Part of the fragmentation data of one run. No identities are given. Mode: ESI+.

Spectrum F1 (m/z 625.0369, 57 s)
# above 40% of base peak
622.0290
# 10-40%
623.0305 540.0059
# below 10%
558.0167 541.0092 477.9894 475.9943 455.9881 415.9728 413.9774 395.9650 394.9747 393.9711 353.9568 351.9598 333.9537 331.9528 329.9556 291.9364 289.9451 269.9387 125.9916

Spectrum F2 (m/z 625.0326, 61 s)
# above 40% of base peak
622.0282
# 10-40%
623.0309 540.0056
# below 10%
559.0185 558.0167 541.0085 478.9909 477.9908 475.9938 457.9828 455.9857 415.9723 413.9786 394.9684 393.9729 353.9564 351.9576 331.9553 290.9269 289.9453 287.9506 245.9371

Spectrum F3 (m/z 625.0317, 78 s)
# above 40% of base peak
622.0286
# 10-40%
623.0297 540.0063
# below 10%
559.0198 558.0140 541.0087 478.9855 477.9900 475.9962 457.9826 455.9866 415.9738 413.9770 393.9724 391.9743 373.9630 351.9600 331.9526 329.9595 291.9413 289.9415 245.9379

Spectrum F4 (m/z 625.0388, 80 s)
# above 40% of base peak
622.0291
# 10-40%
623.0306 540.0054
# below 10%
625.0342 559.0200 558.0150 541.0068 478.9922 477.9897 475.9947 455.9867 415.9716 413.9769 393.9693 373.9674 351.9563 333.9518 332.9429 331.9535 329.9588 289.9430 269.9370

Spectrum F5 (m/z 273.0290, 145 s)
# above 40% of base peak
108.0446 92.0490
# 10-40%
156.0126 110.0599 109.0479 80.0479
# below 10%
241.1401 193.1019 177.1252 159.0082 157.0150 153.0923 140.0785 137.0195 133.0623 120.0896 120.0613 116.0300 111.0639 94.0657 93.0519 92.0692

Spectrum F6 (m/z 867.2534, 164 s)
# above 40% of base peak
285.0220 156.0112
# 10-40%
609.1960 605.2187 586.8081 563.1406 287.0201 286.0222 249.1166 219.1034 158.0045 108.0435
# below 10%
736.4803 730.1815 665.6161 605.1673 604.2179 579.2109 550.6433 549.1559 467.2583 400.9254

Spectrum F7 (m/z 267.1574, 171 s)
# above 40% of base peak
267.1570
# 10-40%
249.1460 204.0790 187.0732 116.0600
# below 10%
220.0113 218.0984 205.8755 189.0515 181.0667 173.0933 170.1081 169.0673 160.0873 158.0746 146.0652 145.0662 143.9848 143.0449 129.0714 125.0567 115.0535

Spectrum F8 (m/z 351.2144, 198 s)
# above 40% of base peak
351.2127
# 10-40%
334.2091 294.9120 293.1721 203.0706
# below 10%
331.0580 310.0777 294.1713 275.2582 275.1228 258.0865 256.0335 255.1834 245.0054 238.1158 235.1413 235.0938 229.0759 211.1493 193.0825 177.0854 142.0937

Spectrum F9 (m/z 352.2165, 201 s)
# above 40% of base peak
352.2177 334.2021 333.2032 333.1613 281.9961 251.1271 236.1057 207.1347 195.1468 195.1050 192.0903 171.0609 151.0418 144.0876 139.0479 121.0232 93.0678
# 10-40%
288.8526 276.1628 251.1042 173.0942 159.0810

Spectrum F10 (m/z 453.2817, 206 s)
# above 40% of base peak
453.2829 451.2646
# 10-40%
435.2668 233.1211 183.1009
# below 10%
435.2314 337.1221 333.0720 303.1074 296.1375 267.1125 263.1661 214.1433 209.0899 179.0012 175.0691 174.8610 161.0841 151.9220 151.0739 135.0824 109.0615

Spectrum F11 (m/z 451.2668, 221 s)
# above 40% of base peak
451.2646
# 10-40%
449.2470 435.2737 433.2584 393.2344 391.2136 348.1027 309.1702 295.1497 293.1398 251.1324 204.0993
# below 10%
415.2547 393.1932 335.1458 280.2632 259.0622 249.1416 245.1376 217.1203 146.9994 135.0851

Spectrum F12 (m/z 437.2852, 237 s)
# above 40% of base peak
437.2877
# 10-40%
435.2701 435.2398 419.2697
# below 10%
417.2481 387.2003 363.2076 335.1885 331.0293 261.1061 255.1742 253.0979 225.0796 220.1120 205.1185 183.1227 181.0894 162.9727 151.1091 150.8490 132.0444 111.0871

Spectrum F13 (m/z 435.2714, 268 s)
# above 40% of base peak
435.2689
# below 10%
433.2551 433.2214 415.2418 352.2127 337.1622 335.1723 289.1674 277.1016 229.1067 225.1451 207.1003 196.0268 187.1496 173.1142 172.1069 165.0858 133.1082 125.0956 123.1201 123.0405 109.1027

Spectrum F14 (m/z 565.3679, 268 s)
# above 40% of base peak
565.3687 563.3530
# 10-40%
563.2734 562.3482 545.3336 448.8766 323.1573 265.1372 251.1266 211.2158 123.0847 123.0383 109.0698 95.0727
# below 10%
549.3309 499.8696 408.3039 386.1158 257.1105 229.0916 167.1068 87.0432

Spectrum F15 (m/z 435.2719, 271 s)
# above 40% of base peak
435.2708 433.2562
# 10-40%
433.2184
# below 10%
420.2567 397.2216 345.2030 337.1637 333.1301 305.1424 298.1388 257.9873 229.1429 225.1212 199.1451 190.1192 189.1128 176.0427 139.0737 137.0987 134.0173 125.0998 109.1010

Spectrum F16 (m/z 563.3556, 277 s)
# above 40% of base peak
563.3532 561.3333
# 10-40%
561.2919 503.3040 449.2884 445.2529 405.2356 399.1730 356.0686 334.2398 298.9889 277.1448 195.1190 184.1507 177.0695 163.0749 163.0362 141.0873 135.0823 133.1045 123.1179 109.1054

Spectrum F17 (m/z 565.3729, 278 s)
# above 40% of base peak
565.3705 563.3690
# 10-40%
563.2927 447.2709 408.0989 337.2100 267.1624 145.0286 111.0466
# below 10%
505.2941 449.2858 435.2236 377.1895 365.1411 305.1366 283.1042 265.1393 264.0877 219.1071 202.0164 195.0954 125.0924

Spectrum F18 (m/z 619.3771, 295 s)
# above 40% of base peak
558.0151 540.0068
# 10-40%
619.3806 541.0080 478.9873 477.9873 475.9918 457.9815 455.9873 415.9757 413.9790 393.9709 373.9607 351.9631 349.9642 331.9533 289.9429
# below 10%
617.3389 391.9773 329.9584 292.9232 247.9305

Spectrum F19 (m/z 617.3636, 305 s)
# above 40% of base peak
617.3555 599.2985 558.0156 540.0030 477.9938 475.9913 415.9698 393.9698 228.1338 227.1293 192.1539 189.1136 125.0975
# 10-40%
584.3120 537.1427 419.2272 413.2209 397.2278 349.9702 333.9486 245.9338 101.0273

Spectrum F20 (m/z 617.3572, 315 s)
# above 40% of base peak
540.0056 227.1269
# 10-40%
617.3660 599.3637 558.3099 539.9012 503.3140 417.2573 393.9719 353.9676 335.2159 331.9544 289.9421 279.1339 269.1535 213.2320 213.1080 211.1202 203.1102 183.1089 164.9640 143.1115

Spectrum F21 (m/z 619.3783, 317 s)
# above 40% of base peak
540.0045 477.9883
# 10-40%
617.3650 558.0150 475.9931 455.9900 415.9711 413.9753 393.9712 351.9586 289.9434
# below 10%
619.3694 415.2340 397.2227 395.9694 373.9670 353.9605 333.9496 331.9540 290.9286 287.9449 125.9913

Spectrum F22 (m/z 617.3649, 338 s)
# above 40% of base peak
617.3641 540.0092 397.2187 393.9653 227.1290 189.1138
# 10-40%
615.3862 602.0231 558.0193 477.9856 475.9891 468.1586 455.9875 413.9742 393.2199 375.2177 274.1031 239.1310 237.1519 171.1070 151.1131 125.0949

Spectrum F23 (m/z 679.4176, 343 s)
# above 40% of base peak
679.4142
# 10-40%
677.3686
# below 10%
638.3927 563.3449 491.3105 491.2407 460.2510 435.3356 397.2019 373.2067 365.2323 315.1797 245.1399 227.1323 216.1588 193.1240 181.1042 163.0768 155.0677 125.0976 123.0383 100.9512

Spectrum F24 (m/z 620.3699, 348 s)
# above 40% of base peak
540.0048
# 10-40%
558.0157 477.9897 475.9930 455.9875 415.9738 413.9791 393.9712 331.9543 269.9373
# below 10%
541.0096 411.9879 373.9646 353.9576 352.9498 351.9615 311.9471 291.9331 290.0120 289.9455 227.1297 204.9751

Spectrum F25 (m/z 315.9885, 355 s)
# above 40% of base peak
127.0193 93.0573
# 10-40%
163.9851 161.9871 154.0069 130.0227 129.0152 128.0237 126.0105
# below 10%
251.1216 210.0887 189.9616 162.9904 160.0772 159.9734 143.1640 132.9613 129.0771 98.9999 97.9683 92.0507 45.9713

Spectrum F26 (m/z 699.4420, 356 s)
# above 40% of base peak
699.4428
# 10-40%
697.4246 697.3837 605.4171
# below 10%
600.5107 512.3467 457.2612 401.2181 381.1896 379.4691 365.2135 364.2095 354.1966 349.1289 323.1275 275.1758 267.1581 225.1666 217.1966 209.7713 161.0943 95.0844

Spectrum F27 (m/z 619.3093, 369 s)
# above 40% of base peak
540.0059 477.9888
# 10-40%
619.3011 558.0151 475.9910 457.9807 455.9878 415.9760 413.9760 393.9695 331.9506 290.9232
# below 10%
391.9675 353.9508 351.9632 349.9681 307.1844 291.9397 287.9468 270.9732 204.9737 125.9924

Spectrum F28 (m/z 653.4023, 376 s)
# above 40% of base peak
653.4033
# 10-40%
449.2929 175.1535 149.0954
# below 10%
651.3742 609.3678 579.3644 409.2220 349.2070 311.2852 293.2115 289.1404 279.1608 254.2205 242.2825 227.1286 218.1544 164.0778 151.1141 145.0622 125.0456 108.0904

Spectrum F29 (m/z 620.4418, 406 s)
# above 40% of base peak
620.4413 540.0059
# 10-40%
558.0164 541.0095 477.9873 475.9930 455.9876 415.9720 413.9791 395.9664 393.9712 351.9576 331.9567
# below 10%
617.3313 602.0289 475.9175 374.9605 373.9618 354.9348 353.9518 245.9430 123.9945

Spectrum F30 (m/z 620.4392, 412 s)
# above 40% of base peak
540.0064
# 10-40%
620.4427 559.0215 558.0183 541.0064 477.9903 475.9926 455.9857 413.9796 393.9702
# below 10%
477.0100 415.9735 395.9688 351.9599 349.9633 311.9420 291.9424 290.9243 289.9428 287.9452 274.9334 269.9311

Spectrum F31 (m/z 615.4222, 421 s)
# above 40% of base peak
615.4229
# 10-40%
319.2585 316.2093 231.2246 149.1294
# below 10%
467.3487 451.2679 417.2657 341.2113 335.1650 311.2528 263.0821 262.1817 203.1359 175.1099 160.1225 155.0652 138.0985 133.1082 129.0884 122.1013 95.0863

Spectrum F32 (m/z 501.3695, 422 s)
# above 40% of base peak
501.3723
# 10-40%
499.3742 221.1351 107.0864
# below 10%
499.2699 498.3636 472.4035 358.2782 349.2403 343.2478 297.1390 263.0821 214.0995 181.0452 163.1144 152.0079 139.1113 111.0339

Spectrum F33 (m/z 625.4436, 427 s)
# above 40% of base peak
622.0287
# 10-40%
623.0310 540.0085
# below 10%
625.4354 558.0142 541.0122 478.9824 477.9854 476.9956 475.9923 455.9831 415.9717 411.9729 395.3607 393.9701 331.9592 329.9594 289.9453 274.9283 215.1415 147.1178 137.1338

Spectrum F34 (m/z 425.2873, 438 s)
# above 40% of base peak
425.2867
# below 10%
408.3377 383.3582 366.1387 349.3000 327.0755 325.3327 324.3214 189.0773 135.1123 131.0849 96.0871 82.0742

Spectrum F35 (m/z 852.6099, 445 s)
# above 40% of base peak
852.6092
# below 10%
850.6327 837.9112 716.4287 709.4153 677.4083 656.5590 607.3035 575.5038 533.1398 395.0026 251.1943 233.0210 225.1095 220.1474 209.1604 184.0669 181.1312 174.1614 173.1537 123.0451 118.0947

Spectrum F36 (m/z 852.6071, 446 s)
# above 40% of base peak
852.6082
# below 10%
850.5749 849.5676 766.9345 625.8864 586.4369 497.3662 461.2878 437.1408 424.3093 309.2017 256.1802 249.0839 211.1671 197.1270 193.2431 193.1268 180.0713 167.1068 151.1082 115.1099 91.0539

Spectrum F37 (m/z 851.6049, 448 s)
# above 40% of base peak
851.6043
# below 10%
849.5308 710.4759 667.3923 595.3340 555.3804 409.1615 385.9985 381.2038 351.2147 279.2439 240.0588 227.1319 184.0696 174.1271 173.1562 147.1274 125.0990 116.1184 115.1141 115.0756 95.0455

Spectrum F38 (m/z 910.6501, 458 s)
# above 40% of base peak
910.6491
# below 10%
907.5737 907.2642 906.6843 895.5494 709.5261 465.3073 459.0731 445.7767 429.2581 421.2855 390.2749 383.2685 325.1997 281.1540 267.1579 215.1440 175.1166 174.1563 173.1537 158.9705 79.0500

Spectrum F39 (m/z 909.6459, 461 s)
# above 40% of base peak
909.6452
# below 10%
907.5566 906.7657 906.5428 905.5500 672.3890 613.4278 525.3690 523.3558 521.3444 495.3664 493.3402 491.3458 421.0857 415.2745 327.2293 320.1521 313.2733 295.2299 251.1907 239.1832 184.0736

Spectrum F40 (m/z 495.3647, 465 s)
# above 40% of base peak
495.3614 381.2767
# 10-40%
421.3069 382.2812 313.2779 242.2957 217.1439 147.1202 123.0804
# below 10%
458.3221 424.2222 383.2881 355.2579 339.2756 231.1732 209.0048 179.1426 179.1105 147.0598 109.1052 107.0762 97.0665

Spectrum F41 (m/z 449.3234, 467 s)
# above 40% of base peak
449.3228
# 10-40%
369.1201 327.0800 207.1061
# below 10%
447.4469 387.2908 309.0757 287.2017 263.2296 243.2177 237.1550 229.0969 163.1502 160.1226 149.1339 146.0978 137.0894 126.0900 107.0803 105.0702

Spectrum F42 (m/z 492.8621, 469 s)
# above 40% of base peak
491.3604 490.3532 447.2898 369.2685 331.2065 311.2217 237.0568 173.1523 157.1045 119.0791
# 10-40%
485.3681 439.8346 429.2845 387.2344 363.2142 307.1111 247.0701 158.0728 143.1068 125.1391 121.0999 97.1012

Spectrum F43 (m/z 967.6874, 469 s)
# above 40% of base peak
967.6885
# below 10%
965.7447 965.5333 964.7203 963.7333 618.0336 450.3319 439.3446 357.8976 283.2515 267.1612 245.1706 231.1965 227.1403 179.0891 176.1590 173.1532 166.0863 159.1211 117.0910 116.1116 115.1108

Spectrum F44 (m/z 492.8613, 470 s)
# above 40% of base peak
491.3293 489.8666 487.3163 456.3033 447.2916 429.2833 391.1920 387.2800 387.2201 371.2420 369.2628 331.1973 313.1959 312.2274 311.2248 307.1131 279.1806 255.1595 175.1340 173.1519 117.1097 115.1174

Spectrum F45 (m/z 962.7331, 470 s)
# above 40% of base peak
962.7289 231.1956 173.1537 115.1101
# 10-40%
405.3156 347.2782 289.2379 233.1745 232.1972 175.1345 174.1592 173.1299 117.0922 116.1155
# below 10%
711.4315 519.3387 435.3272 291.2164 249.2069 231.1636 189.1454 151.1008

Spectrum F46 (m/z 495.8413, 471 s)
# above 40% of base peak
495.8406
# 10-40%
487.3423 427.3064 389.2566 371.2381 369.2706 145.1022 128.0835 123.1090 110.1040
# below 10%
441.2096 390.2512 361.3076 355.1789 337.2683 311.1516 309.1086 223.0345 167.0810 151.0837 121.1021 97.0966

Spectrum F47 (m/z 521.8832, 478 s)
# above 40% of base peak
519.3314 483.3419 233.1759 231.2065 173.1537
# 10-40%
519.3673 510.6081 506.3407 475.2865 447.2708 437.2533 421.2537 391.1686 371.2386 317.2124 191.0733 184.0765 170.9958 115.1077

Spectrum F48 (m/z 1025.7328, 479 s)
# above 40% of base peak
1025.7324
# below 10%
1023.7786 1022.7776 1022.4101 1021.7742 635.5030 587.5447 557.4308 489.2897 484.2765 483.3697 471.2358 449.3453 423.2466 409.2785 231.2024 202.1070 175.1336 174.1591 173.1526 117.0750 115.1129

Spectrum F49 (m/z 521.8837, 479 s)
# above 40% of base peak
519.3951 519.3599 503.3538 448.2881 429.2784 389.2519 387.2755 372.2549 371.2423 369.2655 331.2120 311.2184 270.3131 255.1564 231.1936 173.1552 115.1121
# 10-40%
505.3404 447.2962 445.3136 313.2843 108.0863

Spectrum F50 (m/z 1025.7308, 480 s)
# above 40% of base peak
1025.7301
# below 10%
1023.7841 1023.6855 1022.7856 1021.7759 921.9228 659.4904 588.5496 533.3735 467.3448 452.2418 399.0976 349.3188 292.2259 233.1747 232.1999 174.1557 173.1545 165.1357 155.0728 117.0961 115.1114

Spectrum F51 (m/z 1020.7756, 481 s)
# above 40% of base peak
1020.7704 173.1533 115.1117
# 10-40%
231.1959 175.1322 174.1595 117.0914
# below 10%
1017.6493 1003.7481 958.7454 533.3746 531.3619 489.3488 483.3635 309.2262 292.2236 291.2144 289.2371 233.1793 215.1647 211.1032 159.1374

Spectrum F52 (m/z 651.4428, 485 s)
# above 40% of base peak
651.4470
# 10-40%
649.4431 505.3419 491.3376 478.3579 463.3398 396.2108 395.2012 355.2093 227.1211 211.0915 203.1829 184.0767 131.0838 129.0907
# below 10%
427.3495 337.1615 235.0987 223.0942 167.0708 158.9630 119.0922

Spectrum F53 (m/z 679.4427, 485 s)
# above 40% of base peak
679.4402 551.3238 495.2692
# 10-40%
677.4517 676.4426 664.4571 663.4480 608.3906 607.3967 552.3306 505.3409 496.2706 489.3511 423.1955 421.2600 421.2257 419.2453 367.2053 245.1334 211.0936 199.1490 125.0979

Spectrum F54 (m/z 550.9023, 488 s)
# above 40% of base peak
549.3785 429.2813 371.2428 369.2598 173.1542 117.0928
# 10-40%
548.4890 548.4160 547.3991 545.3690 447.2971 389.2509 298.3473 293.1365 260.1736 255.2282 233.1751 231.1954 174.1549 159.1188 126.1034 121.1044

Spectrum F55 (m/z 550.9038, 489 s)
# above 40% of base peak
549.3776 487.3242 369.2601 173.1543 117.0902 115.1106
# 10-40%
543.3831 485.3414 447.2918 429.2825 427.3057 387.2937 372.2431 371.2386 370.2589 313.2003 311.2189 175.1311 174.1525 116.1162

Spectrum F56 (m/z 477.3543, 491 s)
# above 40% of base peak
477.3535
# 10-40%
251.0527 220.1472
# below 10%
475.3447 364.1733 363.1663 251.0280 235.0956 227.1396 225.1093 221.1191 219.0950 200.8434 150.0964 103.0571 97.0636

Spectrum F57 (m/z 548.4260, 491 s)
# above 40% of base peak
429.2841 371.2433 341.3066 173.1538 117.0911
# 10-40%
545.3700 505.3457 487.3168 485.3440 427.2984 369.2595 313.2006 245.1492 233.1723 232.2007 231.1982 227.1279 189.1095 175.1290 125.0944 115.1135 115.0758

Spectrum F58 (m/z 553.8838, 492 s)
# above 40% of base peak
553.8828
# below 10%
551.6321 551.3928 550.6298 544.3887 485.3519 447.2939 445.3134 389.2491 369.2666 313.2054 311.2206 231.1952 177.1161 174.1541 173.1539 133.1036 117.0921 116.1147 115.1132

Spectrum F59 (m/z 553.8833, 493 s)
# above 40% of base peak
553.8826
# below 10%
544.3951 485.3418 447.2986 429.2891 389.2552 387.2703 369.2635 313.1975 263.2439 231.1945 223.0678 173.1559 133.1021 127.1118 89.0583

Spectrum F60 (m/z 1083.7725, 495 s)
# above 40% of base peak
1083.7727
# 10-40%
1081.7452 685.4306 419.3149 173.1569
# below 10%
1080.6459 618.4490 617.4260 616.4149 540.4108 489.3455 383.2958 295.2746 279.1956 275.0171 216.9149 199.1480 185.1357 166.0992 140.0690 137.0987 115.1132

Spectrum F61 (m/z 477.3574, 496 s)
# above 40% of base peak
477.3540
# below 10%
475.3558 251.0477 223.0885 189.1676 159.1161 147.1105 135.1209 111.0483 97.0617

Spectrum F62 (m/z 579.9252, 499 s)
# above 40% of base peak
173.1538 117.0911
# 10-40%
578.4091 577.4091 562.4063 561.3928 543.3911 503.3649 487.3268 445.3158 429.2812 389.2543 372.2390 371.2412 369.2525 311.2200 255.1563 231.1913 145.0887 133.0969 115.1136 87.0429

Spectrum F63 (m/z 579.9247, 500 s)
# above 40% of base peak
173.1531 117.0912
# 10-40%
577.4073 563.3740 543.3876 505.3350 487.3203 445.3130 429.2830 427.3045 389.2553 387.2734 371.2411 369.2629 321.1651 311.2200 289.2359 233.1745 231.1970 175.1349 115.1122 99.0792

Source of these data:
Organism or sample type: Homo sapiens
Instrument: maXis
Preparation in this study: Skin sampled with 50% ethanol-soaked cotton swabs, extracted with 100% methanol, internal standards sulfamethizole and sulfachloropyridazine; reverse-phase C18 LC-MS, ESI positive, maXis Impact HD.
Sample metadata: time: lab visit; material: hand skin swab; treatment: immunosuppressant therapy after organ transplant; clinical group: transplant recipients, chronic illness; method: reverse phase C18, ESI positive, maXis Impact HD; side: Right; extract: methanol 100%
Title: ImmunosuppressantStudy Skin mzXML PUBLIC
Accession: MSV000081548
